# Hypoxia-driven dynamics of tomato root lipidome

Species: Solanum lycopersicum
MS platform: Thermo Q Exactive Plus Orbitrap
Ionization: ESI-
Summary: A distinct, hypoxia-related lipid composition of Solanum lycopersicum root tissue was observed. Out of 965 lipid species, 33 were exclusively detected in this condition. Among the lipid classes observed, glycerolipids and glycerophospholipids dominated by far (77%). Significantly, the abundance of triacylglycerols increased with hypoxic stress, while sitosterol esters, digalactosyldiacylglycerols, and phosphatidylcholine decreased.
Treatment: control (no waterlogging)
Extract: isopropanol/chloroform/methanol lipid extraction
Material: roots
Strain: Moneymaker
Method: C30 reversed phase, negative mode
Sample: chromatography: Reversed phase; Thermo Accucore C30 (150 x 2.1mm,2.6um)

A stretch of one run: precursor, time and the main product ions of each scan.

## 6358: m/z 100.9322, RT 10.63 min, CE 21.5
99.9244 24.9%
100.9032 0.7%
100.9247 22.9%
100.9322 100.0%
100.9651 0.8%

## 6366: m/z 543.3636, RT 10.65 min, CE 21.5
147.0550 4.6%
162.0249 2.8%
163.0325 33.4%
202.1750 1.5%
245.0748 5.3%
273.1077 1.6%
515.3683 12.1%
543.3622 100.0%

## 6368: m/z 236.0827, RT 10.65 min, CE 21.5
69.9912 93.0%
91.9299 22.4%
94.9485 9.9%
103.9187 27.3%
107.9254 11.9%
145.9297 11.3%
150.8461 9.3%
174.0088 27.1%
176.0245 76.4%
178.0398 100.0%
190.9276 12.7%
211.1259 9.4%
236.0835 22.1%

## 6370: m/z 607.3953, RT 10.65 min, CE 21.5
163.0325 100.0%
255.9372 2.0%
513.6091 2.0%
525.0582 2.0%
560.4451 2.4%
581.7177 2.0%
607.3903 3.4%

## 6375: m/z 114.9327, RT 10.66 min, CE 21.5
68.9943 9.9%
97.9299 10.0%
99.9243 82.9%
114.9327 100.0%

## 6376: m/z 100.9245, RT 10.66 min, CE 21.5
99.9243 26.3%
100.9022 0.5%
100.9246 24.2%
100.9321 100.0%
100.9657 0.7%

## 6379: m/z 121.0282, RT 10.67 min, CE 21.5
69.0115 36.5%
69.0158 37.8%
94.0283 5.1%
121.0282 100.0%

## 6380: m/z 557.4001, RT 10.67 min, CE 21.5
61.9349 5.0%
78.9021 0.8%
112.9847 1.0%
147.0560 1.2%
163.0326 5.8%
246.7540 0.9%
336.3528 0.9%
378.1858 0.9%
381.2806 5.6%
393.2818 1.4%
457.0849 1.2%
529.3864 3.0%
557.3981 100.0%

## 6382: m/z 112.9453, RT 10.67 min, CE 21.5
68.9942 100.0%

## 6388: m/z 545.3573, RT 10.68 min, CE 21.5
163.0325 100.0%
545.3580 5.0%

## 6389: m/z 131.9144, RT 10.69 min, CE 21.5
99.9243 6.4%
100.9322 4.7%
115.9194 100.0%

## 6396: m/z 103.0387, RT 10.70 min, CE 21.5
57.0331 100.0%
59.0488 16.3%
99.9243 38.5%
100.9244 88.7%
103.0386 39.2%

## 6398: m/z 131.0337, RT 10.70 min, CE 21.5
58.9986 2.5%
85.0642 3.1%
86.0691 2.5%
87.0437 17.5%
98.9377 4.2%
99.9244 29.3%
113.9249 100.0%
121.0419 2.8%
131.0336 4.8%

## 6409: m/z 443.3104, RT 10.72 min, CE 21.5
58.0186 0.8%
100.0111 0.7%
112.9842 1.4%
143.0895 1.0%
147.0553 4.4%
162.0253 2.2%
163.0324 23.0%
328.9224 0.9%
374.3433 0.7%
397.3331 1.0%
415.3151 13.3%
423.5128 1.0%
443.3100 100.0%

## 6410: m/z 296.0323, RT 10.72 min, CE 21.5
62.9371 2.0%
104.9709 1.5%
105.0729 1.5%
114.9520 1.7%
219.2375 4.3%
252.0910 2.1%
262.7682 1.8%
296.0322 100.0%

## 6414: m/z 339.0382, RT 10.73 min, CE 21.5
68.9726 62.5%
111.1198 2.1%
163.0325 2.8%
163.1113 12.1%
176.0038 33.3%
177.0116 14.4%
198.0011 2.1%
248.8255 26.4%
268.2468 2.4%
339.0379 100.0%

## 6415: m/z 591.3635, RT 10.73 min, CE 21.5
158.9742 30.6%
163.0326 100.0%
420.0306 21.8%
529.8570 27.0%
545.3604 30.6%

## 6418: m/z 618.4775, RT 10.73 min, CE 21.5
196.1947 2.3%
226.0290 1.9%
369.7064 2.4%
442.5203 2.2%
618.4769 100.0%

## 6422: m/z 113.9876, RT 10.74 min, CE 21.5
57.0329 2.7%
68.9942 100.0%
69.9976 73.8%
78.9710 2.0%
97.9298 46.6%
113.9877 18.1%

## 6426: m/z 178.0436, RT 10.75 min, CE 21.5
115.9191 2.7%
116.9197 3.2%
120.9820 2.0%
134.8740 10.3%
134.9859 3.7%
136.8891 2.8%
146.0468 4.9%
161.8878 6.0%
162.0247 67.3%
162.8887 3.4%
178.0435 100.0%

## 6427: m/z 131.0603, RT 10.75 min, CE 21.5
70.0519 1.8%
70.9647 6.1%
70.9689 4.0%
85.0644 3.3%
87.0437 9.5%
98.9376 3.8%
99.9243 17.7%
113.9249 64.3%
131.0603 100.0%

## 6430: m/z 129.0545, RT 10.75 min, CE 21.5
71.0172 84.4%
71.0208 22.7%
85.0280 46.5%
85.0566 15.2%
86.1146 15.0%
99.9243 100.0%
129.0543 17.5%

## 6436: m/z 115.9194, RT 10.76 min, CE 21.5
99.9244 11.4%
115.9194 100.0%

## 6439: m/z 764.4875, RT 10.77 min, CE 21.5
84.9456 5.4%
168.0059 2.8%
277.2173 61.9%
279.2330 97.0%
413.2093 4.3%
415.2257 2.8%
484.2468 2.1%
486.2632 2.0%
502.2579 5.5%
504.2725 2.7%
764.4875 100.0%

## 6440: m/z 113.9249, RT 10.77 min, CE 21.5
68.9942 24.3%
69.9976 24.0%
97.9298 11.4%
113.9249 100.0%

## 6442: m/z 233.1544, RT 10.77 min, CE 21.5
91.0162 0.8%
122.9714 0.8%
188.9413 1.1%
233.1542 100.0%

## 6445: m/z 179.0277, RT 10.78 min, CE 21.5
59.0122 3.0%
70.9496 15.1%
84.9892 5.4%
87.9673 2.8%
115.9197 3.1%
134.8742 9.2%
134.9871 9.9%
135.0442 4.0%
135.0789 3.0%
146.0474 12.4%
162.0244 6.2%
162.8883 4.7%
163.0282 3.2%
179.0276 100.0%

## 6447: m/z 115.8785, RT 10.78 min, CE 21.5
69.6094 10.7%
99.9243 100.0%

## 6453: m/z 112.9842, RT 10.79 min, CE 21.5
68.9943 100.0%
112.9843 8.8%

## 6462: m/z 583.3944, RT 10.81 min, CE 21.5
70.9515 7.7%
100.9319 2.1%
112.9841 1.8%
115.9195 2.1%
144.9220 5.5%
146.0139 1.6%
147.0553 4.9%
163.0326 25.8%
223.7864 1.5%
255.9442 1.7%
549.4500 1.7%
555.3973 8.0%
583.3936 100.0%

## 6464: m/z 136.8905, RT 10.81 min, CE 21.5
61.0682 1.7%
69.0116 39.7%
69.0158 9.2%
74.9501 1.7%
93.0331 29.7%
118.1168 2.2%
136.8905 100.0%

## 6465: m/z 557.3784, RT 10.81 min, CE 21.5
61.9295 6.6%
61.9317 10.3%
61.9349 53.0%
68.9942 11.5%
112.9842 100.0%
147.0551 9.2%
163.0323 60.3%
265.8593 5.7%
381.2805 53.8%
393.2809 12.2%
529.3877 23.8%

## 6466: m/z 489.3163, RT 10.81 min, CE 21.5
58.2187 25.5%
68.3126 25.2%
71.1619 100.0%
71.1662 57.2%
81.3188 23.7%
93.4980 21.9%
143.5849 24.6%
173.6286 24.6%
193.9255 31.0%
197.5219 24.4%
390.2393 25.4%
443.3101 95.9%

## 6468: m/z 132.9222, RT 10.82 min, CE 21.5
100.9322 9.4%
115.9194 100.0%
116.9196 4.0%
132.9222 18.4%

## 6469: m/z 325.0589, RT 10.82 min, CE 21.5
161.0168 1.2%
162.0247 28.9%
163.0325 15.8%
293.0872 0.7%
325.0588 100.0%

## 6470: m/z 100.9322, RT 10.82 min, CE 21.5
99.9244 25.6%
100.9021 0.6%
100.9247 23.2%
100.9322 100.0%
100.9656 0.6%

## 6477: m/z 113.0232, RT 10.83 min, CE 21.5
68.9943 100.0%

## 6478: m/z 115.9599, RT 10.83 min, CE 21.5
70.5669 15.0%
99.9244 100.0%

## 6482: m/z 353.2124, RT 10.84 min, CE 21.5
71.1582 3.3%
71.1631 8.1%
71.1667 4.9%
87.6032 2.1%
93.4654 2.7%
221.4833 2.3%
353.2122 100.0%

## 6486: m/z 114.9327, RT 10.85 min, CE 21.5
68.9942 8.7%
97.9300 9.7%
99.9244 83.9%
114.9328 100.0%

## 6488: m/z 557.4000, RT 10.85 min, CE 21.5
61.9295 0.7%
61.9316 0.7%
61.9349 4.5%
112.9843 10.9%
147.0555 1.3%
163.0323 6.7%
381.2801 4.7%
393.2806 2.0%
421.9770 0.6%
464.3354 0.6%
529.3837 3.5%
557.3976 100.0%

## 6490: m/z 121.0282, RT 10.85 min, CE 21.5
65.6042 3.2%
70.6109 18.4%
70.6152 7.1%
116.1956 3.3%
121.0282 100.0%

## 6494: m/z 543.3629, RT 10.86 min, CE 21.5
147.0557 3.7%
158.9746 3.6%
162.0248 2.7%
163.0324 35.6%
175.0174 2.2%
245.0754 4.7%
246.9613 3.5%
259.0886 2.9%
262.1319 2.3%
273.1085 2.8%
366.9268 2.4%
515.3701 11.4%
543.3624 100.0%

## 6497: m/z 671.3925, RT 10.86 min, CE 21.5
68.9941 4.4%
100.9838 2.4%
112.9842 45.2%
163.0325 100.0%
352.2993 2.5%
409.1567 4.0%
507.3393 2.5%
559.3905 2.3%
584.2138 2.4%
671.3906 14.8%

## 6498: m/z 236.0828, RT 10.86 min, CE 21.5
87.9234 9.7%
91.9300 18.9%
103.9188 30.4%
135.9928 9.8%
145.9298 11.0%
146.9381 8.8%
174.0089 25.7%
176.0246 73.5%
178.0399 100.0%
201.7594 8.5%
236.0827 25.5%

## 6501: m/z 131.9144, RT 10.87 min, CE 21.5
99.9244 6.2%
100.9322 5.4%
115.9194 100.0%

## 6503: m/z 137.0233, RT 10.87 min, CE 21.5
76.0086 6.7%
93.0331 98.9%
108.0199 13.7%
137.0233 100.0%

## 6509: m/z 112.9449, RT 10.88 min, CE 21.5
68.9942 100.0%

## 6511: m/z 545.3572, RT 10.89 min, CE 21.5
163.0326 100.0%
545.3608 7.2%

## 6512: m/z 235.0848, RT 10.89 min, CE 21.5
90.9322 59.7%
94.9375 23.6%
103.9184 28.3%
128.9844 50.4%
145.0155 100.0%
145.9299 23.2%
146.9584 79.5%
173.0114 30.8%
176.0242 31.6%
178.0397 24.2%

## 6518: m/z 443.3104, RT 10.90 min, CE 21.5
51.0257 0.6%
57.0865 0.5%
147.0551 3.4%
162.0255 1.8%
163.0326 24.8%
269.6988 0.5%
285.1469 0.5%
381.3322 0.8%
415.3153 12.8%
443.3099 100.0%

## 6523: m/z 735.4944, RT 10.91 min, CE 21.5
163.0325 100.0%
277.2179 5.8%
278.2198 3.8%
735.4868 4.2%

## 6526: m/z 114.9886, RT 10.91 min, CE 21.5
68.9942 11.7%
97.9300 13.2%
99.9243 100.0%

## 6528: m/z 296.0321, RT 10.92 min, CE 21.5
116.8876 1.6%
189.0569 1.6%
219.2583 4.6%
219.2787 2.2%
296.0321 100.0%

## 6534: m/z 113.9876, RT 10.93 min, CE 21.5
59.0486 3.0%
68.9943 100.0%
69.9976 76.8%
97.9299 47.2%
113.9877 15.0%

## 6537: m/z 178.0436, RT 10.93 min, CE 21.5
52.9744 3.1%
64.9680 2.3%
84.9892 3.5%
131.1542 2.1%
134.8739 8.1%
134.9868 5.2%
146.0471 5.6%
161.8881 6.1%
162.0247 62.3%
162.8878 3.4%
178.0436 100.0%

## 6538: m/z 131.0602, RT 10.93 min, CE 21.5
59.9959 1.6%
70.9678 7.7%
85.0645 2.5%
87.0436 7.8%
98.9379 5.2%
99.9243 18.6%
113.9249 62.1%
131.0603 100.0%

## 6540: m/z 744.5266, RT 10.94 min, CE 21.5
59.0123 7.3%
71.0122 5.8%
89.0231 18.0%
95.9518 3.3%
100.9315 3.5%
101.0230 7.7%
113.0228 4.7%
115.9195 7.4%
119.0336 11.8%
158.9744 8.7%
179.0548 7.2%
518.4579 21.2%
536.4667 10.1%
698.5217 100.0%

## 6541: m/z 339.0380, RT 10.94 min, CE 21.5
70.0340 18.1%
70.0381 3.8%
118.0165 2.7%
139.9631 2.2%
163.1120 11.6%
176.0040 33.1%
177.0120 13.9%
247.8179 2.5%
248.8260 21.7%
321.2078 4.2%
339.0381 100.0%

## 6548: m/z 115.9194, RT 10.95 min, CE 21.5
70.4013 2.1%
99.9244 10.9%
115.9194 100.0%
